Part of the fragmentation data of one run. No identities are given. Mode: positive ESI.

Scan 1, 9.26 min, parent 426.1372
mz | INTENSITY
--- | ---
90.9150 | 102
101.0510 | 293
114.0660 | 96
123.1230 | 355
143.0541 | 120
163.9460 | 147
202.1410 | 377
229.0141 | 541
270.9710 | 360
284.9070 | 104
285.2560 | 227
289.8851 | 137
302.1960 | 106
326.1011 | 129
349.0250 | 153
367.2580 | 110
385.0250 | 277
426.1430 | 1000

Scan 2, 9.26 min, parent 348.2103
mz | INTENSITY
--- | ---
80.9781 | 70
82.8721 | 70
84.1000 | 59
90.8870 | 52
129.1090 | 51
144.9741 | 65
147.0620 | 288
149.0230 | 71
175.0611 | 54
184.1670 | 806
185.1951 | 1000
190.9560 | 62
192.1220 | 54
229.0441 | 137
231.0070 | 103
232.9391 | 100
291.1520 | 76
330.9980 | 79

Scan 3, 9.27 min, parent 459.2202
mz | INTENSITY
--- | ---
72.9540 | 260
80.9640 | 125
91.0960 | 168
123.0210 | 248
133.0670 | 117
149.0160 | 593
166.9860 | 638
197.0100 | 104
216.0640 | 260
221.1060 | 651
225.0390 | 978
226.9440 | 159
239.0130 | 1000
281.0490 | 145
285.0220 | 107
295.0260 | 373
299.0410 | 747
343.0961 | 124

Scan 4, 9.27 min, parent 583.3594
mz | INTENSITY
--- | ---
84.0410 | 196
102.0331 | 583
123.1311 | 382
184.1340 | 211
202.1010 | 303
216.1190 | 1000
284.8710 | 273
298.2470 | 258
325.8270 | 120
334.7380 | 370
369.3200 | 125
375.7490 | 576
391.8031 | 196
426.2891 | 165
432.8340 | 408
476.3781 | 874
485.2380 | 267
533.3940 | 207

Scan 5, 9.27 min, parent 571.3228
mz | INTENSITY
--- | ---
123.0430 | 221
140.1441 | 46
163.0391 | 40
202.1040 | 449
216.0410 | 151
217.1191 | 74
284.7330 | 55
298.2180 | 100
324.1671 | 55
335.9220 | 37
357.0720 | 103
371.1000 | 273
395.2420 | 65
453.4420 | 55
464.4281 | 61
477.0951 | 47
513.1390 | 57
571.3230 | 1000

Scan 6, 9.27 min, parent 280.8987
mz | INTENSITY
--- | ---
72.9990 | 380
80.9090 | 835
82.8830 | 780
90.9980 | 648
104.9951 | 252
117.1050 | 336
123.0770 | 220
144.9360 | 399
163.0130 | 424
163.9070 | 265
165.0200 | 380
174.9910 | 328
202.1240 | 272
220.9980 | 736
222.9720 | 1000
244.9531 | 291
265.0970 | 366
266.8710 | 338

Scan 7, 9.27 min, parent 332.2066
mz | INTENSITY
--- | ---
80.8781 | 1000
99.0221 | 366
123.1030 | 535
134.9841 | 442
143.0990 | 295
148.9940 | 314
166.9900 | 214
196.9910 | 233
202.0260 | 363
203.1180 | 266
208.9700 | 186
216.1410 | 492
216.9821 | 373
273.0780 | 159
274.9561 | 175
287.1100 | 285
291.0020 | 162
315.2040 | 383

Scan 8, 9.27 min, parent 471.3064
mz | INTENSITY
--- | ---
81.0350 | 143
102.0640 | 1000
123.0390 | 384
128.0760 | 62
161.9690 | 60
164.9210 | 193
184.1611 | 232
202.0521 | 181
208.9971 | 71
271.1360 | 75
284.0710 | 55
302.2151 | 116
324.1851 | 68
331.2250 | 158
371.2501 | 556
411.1801 | 57
424.2561 | 131
453.2601 | 67

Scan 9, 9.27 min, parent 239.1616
mz | INTENSITY
--- | ---
56.9830 | 503
72.9810 | 619
81.0670 | 365
83.1110 | 338
89.0070 | 808
90.9990 | 1000
95.1340 | 360
105.0530 | 454
109.0801 | 345
119.0260 | 186
123.1130 | 458
133.0320 | 309
162.9830 | 320
164.9721 | 209
179.0681 | 288
193.1270 | 226
196.9751 | 209
220.9820 | 815

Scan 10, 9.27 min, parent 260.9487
mz | INTENSITY
--- | ---
80.8690 | 1000
82.9660 | 105
105.0020 | 39
120.0710 | 45
135.0130 | 327
144.9870 | 45
149.0760 | 34
154.9660 | 31
159.0581 | 30
165.0310 | 31
173.1120 | 25
176.7930 | 36
201.0360 | 45
203.0020 | 83
215.1051 | 26
217.0761 | 19
219.0500 | 42
242.8681 | 28

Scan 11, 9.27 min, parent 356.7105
mz | INTENSITY
--- | ---
73.0480 | 161
80.9820 | 1000
82.9700 | 252
84.1010 | 287
90.9761 | 708
102.0820 | 284
105.0091 | 168
123.0871 | 479
143.0500 | 623
144.9911 | 196
156.0950 | 148
184.1100 | 194
202.0291 | 695
216.1070 | 305
221.0090 | 509
287.0350 | 352
289.0210 | 188
298.9520 | 442

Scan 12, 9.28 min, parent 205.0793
mz | INTENSITY
--- | ---
44.9390 | 122
56.9740 | 90
80.9341 | 842
89.0461 | 59
90.9930 | 83
105.1030 | 60
121.0411 | 52
123.0570 | 111
124.9761 | 52
133.0231 | 69
147.0850 | 118
148.9840 | 104
161.0530 | 98
163.0260 | 96
164.0600 | 398
164.9931 | 205
166.0381 | 1000
189.1181 | 121

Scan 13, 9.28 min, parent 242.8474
mz | INTENSITY
--- | ---
56.9501 | 231
62.0110 | 132
66.9790 | 91
81.0301 | 253
82.9410 | 131
84.0120 | 169
85.0500 | 192
95.0451 | 81
102.1330 | 1000
102.9670 | 249
116.0760 | 116
123.1190 | 410
143.0350 | 573
145.0310 | 245
184.9030 | 308
193.0590 | 164
202.1611 | 347
213.0500 | 110

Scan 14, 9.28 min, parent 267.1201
mz | INTENSITY
--- | ---
56.8940 | 159
68.9791 | 187
80.8860 | 1000
82.9180 | 381
95.0520 | 155
97.0640 | 124
98.9930 | 262
109.0410 | 139
123.1101 | 218
133.0151 | 257
145.0520 | 122
148.9650 | 130
165.0900 | 154
189.0320 | 190
207.1681 | 118
222.9120 | 122
225.1530 | 260
249.1390 | 240

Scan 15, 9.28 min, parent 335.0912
mz | INTENSITY
--- | ---
80.9300 | 1000
82.8690 | 319
84.0970 | 157
85.0240 | 113
90.9840 | 161
102.1190 | 223
121.0440 | 620
123.0700 | 154
149.0170 | 220
160.9610 | 80
202.0180 | 267
203.0630 | 124
216.9590 | 162
218.9900 | 114
241.0760 | 390
266.8930 | 120
275.0290 | 106
277.1300 | 81

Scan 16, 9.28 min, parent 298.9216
mz | INTENSITY
--- | ---
54.9390 | 36
56.9710 | 28
80.9211 | 114
82.9950 | 71
90.9760 | 52
104.9940 | 67
117.0890 | 87
123.1000 | 43
135.0220 | 82
158.0680 | 27
162.9281 | 88
164.0941 | 36
165.0441 | 153
185.0190 | 34
210.9680 | 30
213.1040 | 27
240.9010 | 28
281.1111 | 1000

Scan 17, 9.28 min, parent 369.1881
mz | INTENSITY
--- | ---
72.9740 | 73
80.9881 | 33
90.9480 | 76
123.0700 | 48
149.0200 | 939
167.0121 | 783
174.9371 | 30
209.1331 | 32
225.0181 | 66
230.9431 | 42
232.9790 | 78
281.1110 | 205
283.0060 | 90
299.1180 | 1000
300.7680 | 44
301.3181 | 54
310.9390 | 41
327.0300 | 422

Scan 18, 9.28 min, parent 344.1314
mz | INTENSITY
--- | ---
69.0020 | 52
80.8700 | 100
82.9361 | 64
86.0870 | 119
90.9311 | 51
98.9811 | 45
102.0721 | 98
123.0531 | 226
133.0530 | 66
142.9870 | 81
144.0880 | 286
158.9400 | 56
163.9310 | 135
202.9151 | 1000
216.0441 | 61
226.0190 | 65
246.0630 | 77
326.9320 | 76

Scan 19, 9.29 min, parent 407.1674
mz | INTENSITY
--- | ---
80.9761 | 573
83.0170 | 281
102.1020 | 282
123.0860 | 468
135.0090 | 786
142.9620 | 293
144.9330 | 213
202.0980 | 257
203.0990 | 1000
227.0940 | 257
231.1090 | 263
270.7550 | 240
271.0790 | 257
288.9110 | 368
291.1210 | 212
334.7680 | 382
348.8630 | 441
349.2891 | 229

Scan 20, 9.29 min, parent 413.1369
mz | INTENSITY
--- | ---
80.9571 | 462
82.9990 | 267
90.9870 | 160
102.1140 | 185
123.0670 | 254
132.9251 | 146
142.9230 | 1000
175.1080 | 112
184.1451 | 206
202.0661 | 163
209.0060 | 177
213.0900 | 110
216.9860 | 134
218.9220 | 149
233.0110 | 267
297.0331 | 167
301.2290 | 167
312.9970 | 125

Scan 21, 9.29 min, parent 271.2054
mz | INTENSITY
--- | ---
56.9600 | 184
57.9501 | 107
80.9940 | 301
83.0090 | 163
84.0630 | 124
91.0630 | 132
105.0540 | 939
117.1050 | 186
135.0271 | 1000
141.9971 | 174
144.9200 | 168
159.0821 | 166
197.0810 | 109
202.0610 | 128
203.0470 | 196
212.9950 | 204
229.0810 | 139
253.1200 | 282

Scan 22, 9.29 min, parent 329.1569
mz | INTENSITY
--- | ---
81.0161 | 501
84.0291 | 290
85.0441 | 179
98.9650 | 236
102.1031 | 458
123.1080 | 1000
143.0831 | 641
145.0470 | 365
158.9670 | 205
187.1160 | 177
202.0921 | 993
216.2010 | 393
221.0220 | 616
225.1500 | 240
227.1221 | 144
228.0430 | 408
239.0300 | 689
245.1420 | 150

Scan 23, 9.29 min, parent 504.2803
mz | INTENSITY
--- | ---
84.0530 | 375
102.1160 | 956
123.0560 | 938
140.1790 | 263
142.1431 | 255
158.9880 | 231
166.8910 | 229
202.0080 | 301
216.1420 | 1000
246.0540 | 360
258.2640 | 216
260.0331 | 272
290.0810 | 352
334.7510 | 540
341.1870 | 204
360.0800 | 206
434.3720 | 264
468.3500 | 384

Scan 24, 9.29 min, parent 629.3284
mz | INTENSITY
--- | ---
80.9571 | 104
84.0880 | 152
102.1021 | 988
123.0730 | 529
184.1530 | 1000
202.0721 | 366
216.2000 | 179
246.0811 | 658
260.0990 | 370
302.2440 | 223
324.1530 | 195
328.0530 | 426
328.3760 | 361
371.2701 | 577
385.2491 | 526
415.2721 | 101
445.9990 | 118
529.2700 | 652

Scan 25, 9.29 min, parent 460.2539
mz | INTENSITY
--- | ---
81.0760 | 51
102.0991 | 157
123.1380 | 389
144.9920 | 44
159.0580 | 143
166.9450 | 42
176.0690 | 60
189.1340 | 50
202.1241 | 45
206.0940 | 44
216.1160 | 1000
226.0220 | 45
242.1660 | 39
246.1261 | 984
299.0110 | 39
300.0490 | 43
320.0830 | 84
360.1581 | 362

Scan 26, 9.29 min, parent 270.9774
mz | INTENSITY
--- | ---
56.9960 | 155
58.0241 | 111
80.9870 | 371
82.9470 | 218
104.9881 | 955
109.1031 | 110
116.9270 | 215
123.0280 | 191
135.0300 | 1000
142.0180 | 216
145.0320 | 254
165.0580 | 121
202.0860 | 112
202.9970 | 168
213.1660 | 116
229.0641 | 130
242.9340 | 137
253.2420 | 126

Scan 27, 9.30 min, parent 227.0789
mz | INTENSITY
--- | ---
54.9330 | 886
56.9320 | 34
69.0900 | 46
70.9630 | 26
72.9331 | 170
81.0820 | 27
83.0490 | 431
83.9750 | 26
85.0250 | 56
90.9020 | 1000
95.0810 | 40
107.0320 | 25
109.1061 | 48
121.0070 | 41
123.0990 | 39
126.0490 | 32
151.1100 | 26
209.0700 | 60

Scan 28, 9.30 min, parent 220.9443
mz | INTENSITY
--- | ---
57.0440 | 54
57.9951 | 34
72.9871 | 887
75.0640 | 35
81.0181 | 51
91.0151 | 1000
95.0770 | 50
105.0830 | 36
123.1070 | 45
137.0510 | 60
161.0081 | 40
163.1090 | 41
164.1091 | 65
165.0701 | 69
175.0780 | 65
178.9560 | 45
203.0450 | 67
206.9780 | 37

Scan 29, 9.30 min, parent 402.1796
mz | INTENSITY
--- | ---
80.9351 | 333
99.0230 | 1000
99.9771 | 418
122.9860 | 394
171.1640 | 254
221.0780 | 266
222.0360 | 411
222.9641 | 298
224.9540 | 668
226.0921 | 791
227.1010 | 238
239.1310 | 387
240.0831 | 592
270.9850 | 197
295.0870 | 305
296.0500 | 772
300.0910 | 296
314.1400 | 202

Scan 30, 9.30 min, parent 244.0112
mz | INTENSITY
--- | ---
54.9701 | 757
56.9191 | 235
72.9960 | 249
81.0180 | 298
83.0260 | 888
84.9800 | 484
87.0320 | 432
102.1070 | 598
103.1011 | 343
104.0780 | 325
123.1620 | 319
124.1030 | 215
144.1010 | 1000
159.9471 | 263
163.0060 | 208
163.9660 | 298
180.1001 | 249
226.1350 | 478

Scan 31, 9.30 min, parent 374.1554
mz | INTENSITY
--- | ---
73.0210 | 78
81.0280 | 76
91.0360 | 143
92.0370 | 55
102.0660 | 106
123.0850 | 146
148.1100 | 121
169.0880 | 54
176.0851 | 1000
202.0430 | 131
213.2181 | 81
216.0200 | 60
284.8730 | 63
285.9041 | 69
286.8741 | 54
288.0110 | 121
314.0461 | 56
356.0180 | 72

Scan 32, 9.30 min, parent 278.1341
mz | INTENSITY
--- | ---
56.9290 | 151
57.9720 | 347
81.0480 | 513
97.0250 | 238
115.0190 | 202
123.0311 | 253
156.9920 | 160
161.9981 | 257
170.9920 | 150
202.1250 | 463
204.0260 | 899
206.1691 | 458
216.0440 | 182
219.9450 | 209
222.0370 | 1000
236.1320 | 395
258.1030 | 187
260.1801 | 175

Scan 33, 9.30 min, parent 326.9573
mz | INTENSITY
--- | ---
64.9441 | 63
80.9010 | 349
82.9650 | 152
95.0890 | 65
98.9000 | 1000
123.0980 | 77
142.9671 | 59
153.0480 | 155
163.9680 | 132
175.0010 | 162
188.9700 | 85
190.9860 | 211
209.1011 | 76
229.0421 | 59
233.0080 | 207
250.9901 | 124
268.9050 | 130
309.1560 | 58

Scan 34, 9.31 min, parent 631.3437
mz | INTENSITY
--- | ---
123.1340 | 405
124.1210 | 332
202.0271 | 445
216.1520 | 923
313.9730 | 320
314.3200 | 982
330.0401 | 338
371.1740 | 1000
373.3900 | 228
416.1930 | 539
417.2160 | 400
442.2870 | 512
498.1641 | 642
531.4350 | 216
549.3240 | 284
567.2491 | 280
581.4420 | 212
613.2751 | 387

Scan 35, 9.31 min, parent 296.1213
mz | INTENSITY
--- | ---
58.9440 | 47
70.1040 | 59
72.9891 | 226
74.0480 | 76
80.9470 | 62
87.0410 | 128
91.0191 | 274
91.9990 | 96
159.9700 | 56
176.0130 | 42
209.9340 | 82
216.2090 | 84
221.1521 | 41
225.0610 | 374
226.0621 | 1000
227.0190 | 137
228.0170 | 154
253.0381 | 199

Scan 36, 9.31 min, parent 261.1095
mz | INTENSITY
--- | ---
57.0331 | 43
80.8880 | 1000
83.0210 | 83
84.0350 | 37
104.9790 | 37
120.0130 | 47
123.0971 | 61
135.0730 | 310
145.0040 | 40
148.9791 | 49
159.9891 | 32
164.9290 | 34
201.0030 | 41
203.0760 | 84
216.1100 | 35
218.9270 | 69
219.2491 | 57
242.8710 | 33

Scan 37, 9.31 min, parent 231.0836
mz | INTENSITY
--- | ---
54.9501 | 333
56.9730 | 399
63.0810 | 267
64.9700 | 646
80.9741 | 1000
82.9670 | 553
105.0021 | 664
118.9391 | 253
121.0370 | 381
143.0870 | 337
156.9820 | 255
161.0850 | 298
170.9230 | 298
173.0090 | 444
174.9800 | 378
188.8520 | 367
203.0060 | 350
213.0650 | 777

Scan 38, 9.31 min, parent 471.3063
mz | INTENSITY
--- | ---
80.9440 | 152
84.0890 | 100
101.0920 | 96
103.1321 | 116
133.0571 | 135
176.0760 | 84
185.0620 | 92
193.1360 | 83
202.1370 | 114
216.1550 | 1000
218.1130 | 91
228.1621 | 82
242.0530 | 86
258.1220 | 878
284.2411 | 83
302.2400 | 99
372.1300 | 130
375.6920 | 85

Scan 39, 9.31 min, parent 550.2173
mz | INTENSITY
--- | ---
166.9981 | 305
221.1060 | 555
222.1531 | 530
223.0941 | 828
225.0310 | 601
226.0891 | 384
226.9780 | 429
228.0320 | 377
239.0300 | 883
240.0050 | 1000
241.0930 | 834
242.0910 | 418
297.0941 | 374
299.1310 | 324
300.9600 | 466
302.0950 | 338
372.0960 | 364
485.1461 | 373

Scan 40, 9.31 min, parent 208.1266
mz | INTENSITY
--- | ---
54.9910 | 30
56.8900 | 32
58.9071 | 34
67.0240 | 340
70.1030 | 22
80.9840 | 28
94.9680 | 25
97.1061 | 21
121.1030 | 24
146.0201 | 56
148.0670 | 1000
149.8281 | 21
162.0190 | 30
165.0140 | 86
166.0341 | 569
166.9280 | 105
180.1540 | 28
190.1051 | 37

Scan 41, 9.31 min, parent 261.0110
mz | INTENSITY
--- | ---
69.0461 | 33
80.9700 | 1000
82.9471 | 127
109.0851 | 28
120.1310 | 62
121.0131 | 40
135.0161 | 256
144.9551 | 70
148.9870 | 32
159.0730 | 38
161.1340 | 42
176.8340 | 62
187.0460 | 26
201.0761 | 37
202.9961 | 71
215.0710 | 32
218.9331 | 80
243.0960 | 38

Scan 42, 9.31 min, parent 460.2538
mz | INTENSITY
--- | ---
102.1110 | 188
123.0980 | 707
124.1361 | 382
133.0570 | 459
144.9590 | 234
149.0631 | 221
159.1030 | 260
216.0840 | 995
217.0880 | 892
226.9600 | 205
238.9290 | 311
246.1850 | 821
247.1190 | 1000
301.0861 | 305
329.2500 | 177
344.9240 | 200
360.2021 | 203
361.0890 | 442

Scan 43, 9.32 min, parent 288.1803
mz | INTENSITY
--- | ---
58.0100 | 72
72.0400 | 52
74.0700 | 448
81.0171 | 59
84.9760 | 222
99.0960 | 67
100.0640 | 53
108.0240 | 44
123.0080 | 56
147.0921 | 1000
156.1100 | 109
162.0240 | 48
163.9550 | 57
165.0480 | 658
201.9581 | 44
222.0240 | 57
253.1270 | 50
270.2010 | 64

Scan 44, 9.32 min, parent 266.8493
mz | INTENSITY
--- | ---
56.9980 | 184
80.8941 | 1000
82.9980 | 600
98.9260 | 172
123.1090 | 203
133.0800 | 171
140.9290 | 133
147.1471 | 134
148.9011 | 215
163.0330 | 125
164.9730 | 179
178.9611 | 121
188.9310 | 182
198.9810 | 129
209.1131 | 263
222.8091 | 104
224.9150 | 191
249.0490 | 193

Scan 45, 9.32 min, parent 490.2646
mz | INTENSITY
--- | ---
80.9550 | 133
84.0800 | 75
98.9410 | 174
102.0611 | 595
143.0040 | 76
158.9871 | 75
189.0791 | 82
201.8851 | 153
206.2310 | 135
216.0621 | 152
246.1420 | 1000
256.7670 | 116
265.1541 | 73
285.0390 | 76
290.2030 | 76
325.1681 | 83
390.1121 | 228
419.8340 | 68

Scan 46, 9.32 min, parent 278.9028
mz | INTENSITY
--- | ---
56.9380 | 118
58.9540 | 17
61.0681 | 40
80.9611 | 131
82.9801 | 52
87.0160 | 27
90.9860 | 22
105.0571 | 11
123.1330 | 11
142.9600 | 18
149.0470 | 1000
158.9050 | 12
163.0750 | 15
185.0620 | 10
218.9440 | 17
220.9771 | 71
242.9411 | 10
261.0310 | 20

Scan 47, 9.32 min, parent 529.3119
mz | INTENSITY
--- | ---
81.0230 | 32
84.0520 | 39
102.0831 | 351
123.0980 | 112
133.1281 | 34
184.2030 | 90
216.1720 | 37
246.0681 | 62
352.0690 | 31
389.1241 | 63
393.2751 | 42
429.1890 | 150
429.6721 | 36
469.2010 | 93
471.1701 | 56
482.3600 | 31
511.2921 | 31
529.3130 | 1000

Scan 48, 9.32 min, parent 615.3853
mz | INTENSITY
--- | ---
123.0660 | 414
124.0321 | 119
200.2040 | 77
201.9571 | 176
216.1250 | 1000
246.0581 | 236
271.2590 | 79
285.1261 | 76
297.1780 | 88
314.3541 | 155
324.2210 | 92
371.2790 | 305
401.2610 | 729
515.2380 | 194
551.4800 | 95
555.0670 | 93
585.3540 | 135
597.2180 | 161

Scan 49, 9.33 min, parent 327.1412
mz | INTENSITY
--- | ---
81.0370 | 192
82.9090 | 79
95.0841 | 78
98.9430 | 1000
123.1150 | 138
153.0470 | 135
164.0420 | 78
174.8980 | 137
188.9971 | 109
191.0141 | 212
208.9650 | 72
228.1380 | 78
229.0500 | 69
230.9750 | 78
233.0791 | 266
251.0910 | 105
267.0331 | 87
268.9510 | 109

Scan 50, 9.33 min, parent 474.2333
mz | INTENSITY
--- | ---
80.9970 | 147
83.9990 | 220
123.1261 | 813
143.1510 | 279
145.0890 | 155
159.0640 | 193
184.2070 | 194
197.1250 | 201
202.1620 | 410
215.1101 | 180
216.0910 | 1000
217.2170 | 424
260.1180 | 340
261.0480 | 384
285.0950 | 154
346.0581 | 158
416.3961 | 134
417.0260 | 139

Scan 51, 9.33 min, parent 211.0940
mz | INTENSITY
--- | ---
70.0320 | 1000
70.9810 | 329
81.0120 | 923
82.9420 | 779
84.9640 | 288
91.0161 | 438
95.0260 | 578
99.0930 | 711
105.0580 | 790
109.0150 | 757
123.0920 | 474
147.0261 | 296
149.0480 | 362
151.0820 | 736
155.0361 | 475
165.0730 | 324
169.0510 | 317
179.0110 | 585

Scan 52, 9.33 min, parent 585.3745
mz | INTENSITY
--- | ---
84.0280 | 140
102.0810 | 825
123.0770 | 610
166.0881 | 143
202.1060 | 760
216.0870 | 1000
217.2121 | 128
284.2340 | 916
298.2130 | 120
302.0970 | 127
324.2261 | 125
328.3061 | 121
371.2451 | 837
385.3260 | 555
391.7830 | 96
402.2180 | 260
467.3120 | 188
485.3320 | 442

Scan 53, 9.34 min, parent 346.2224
mz | INTENSITY
--- | ---
81.0130 | 232
83.0081 | 136
102.0971 | 859
103.0130 | 350
123.1161 | 267
124.0481 | 214
143.1010 | 114
145.0830 | 159
185.0560 | 110
189.0680 | 123
202.2350 | 128
203.0951 | 123
206.0231 | 173
224.0831 | 1000
246.1100 | 208
247.2160 | 421
288.9700 | 98
291.0731 | 144

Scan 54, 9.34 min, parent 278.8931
mz | INTENSITY
--- | ---
56.9901 | 120
58.9920 | 20
60.9600 | 46
80.9390 | 158
82.9301 | 55
87.0390 | 33
90.9480 | 26
97.0941 | 12
142.8710 | 15
148.9550 | 1000
159.0710 | 14
167.0820 | 15
205.0520 | 14
218.8540 | 13
220.8410 | 69
221.2151 | 18
243.1651 | 13
261.0800 | 26

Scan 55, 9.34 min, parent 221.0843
mz | INTENSITY
--- | ---
72.9990 | 212
74.9800 | 61
80.9670 | 54
82.9850 | 38
89.0490 | 53
91.0510 | 174
93.0580 | 95
95.0940 | 65
99.9820 | 48
108.9891 | 37
121.1180 | 57
135.1260 | 52
148.9570 | 1000
162.9780 | 44
177.0440 | 114
194.8591 | 40
205.0970 | 171
209.0150 | 64

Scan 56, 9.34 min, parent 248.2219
mz | INTENSITY
--- | ---
56.9830 | 155
73.0370 | 76
81.0390 | 54
88.0650 | 167
95.0251 | 52
106.0650 | 1000
118.8740 | 43
120.0031 | 58
124.9641 | 44
131.0680 | 60
146.0670 | 82
163.9631 | 49
168.1671 | 41
173.8840 | 57
190.1021 | 44
204.1140 | 142
221.9831 | 143
230.0670 | 75

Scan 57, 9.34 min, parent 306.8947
mz | INTENSITY
--- | ---
80.9630 | 557
83.0170 | 134
90.9820 | 609
98.9840 | 156
121.0240 | 250
123.1030 | 375
133.0900 | 148
142.9960 | 124
145.0711 | 230
168.9601 | 150
170.8820 | 241
186.9850 | 229
191.0670 | 458
202.0160 | 124
228.9370 | 117
246.9150 | 290
248.9810 | 1000
288.7760 | 138

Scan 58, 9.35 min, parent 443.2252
mz | INTENSITY
--- | ---
81.0510 | 219
83.0070 | 183
91.0091 | 207
102.0751 | 237
123.1301 | 326
133.0211 | 457
143.0440 | 174
149.0540 | 299
163.1230 | 138
166.9820 | 245
202.1130 | 166
203.0550 | 149
216.1280 | 151
221.1310 | 739
239.0921 | 1000
248.9550 | 128
284.9330 | 153
299.0680 | 323

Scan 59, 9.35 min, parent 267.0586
mz | INTENSITY
--- | ---
56.9201 | 221
80.9550 | 1000
82.9130 | 524
85.0060 | 147
95.0050 | 188
99.0161 | 289
109.0130 | 282
123.1020 | 331
132.9910 | 245
135.0540 | 157
143.0890 | 231
149.1011 | 167
165.0340 | 185
193.1340 | 163
206.9721 | 217
209.0471 | 151
225.0570 | 344
248.9620 | 240

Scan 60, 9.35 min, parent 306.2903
mz | INTENSITY
--- | ---
56.9690 | 77
73.0280 | 94
81.0421 | 194
82.9900 | 75
84.0240 | 147
99.0540 | 979
113.0040 | 195
145.0201 | 157
149.0250 | 85
164.0700 | 974
164.9601 | 1000
182.9460 | 133
189.0270 | 134
192.9951 | 113
245.8011 | 79
260.3120 | 98
278.1230 | 79
288.0360 | 139

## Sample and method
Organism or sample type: Homo sapiens
Instrument: Orbitrap Eclipse
Sample: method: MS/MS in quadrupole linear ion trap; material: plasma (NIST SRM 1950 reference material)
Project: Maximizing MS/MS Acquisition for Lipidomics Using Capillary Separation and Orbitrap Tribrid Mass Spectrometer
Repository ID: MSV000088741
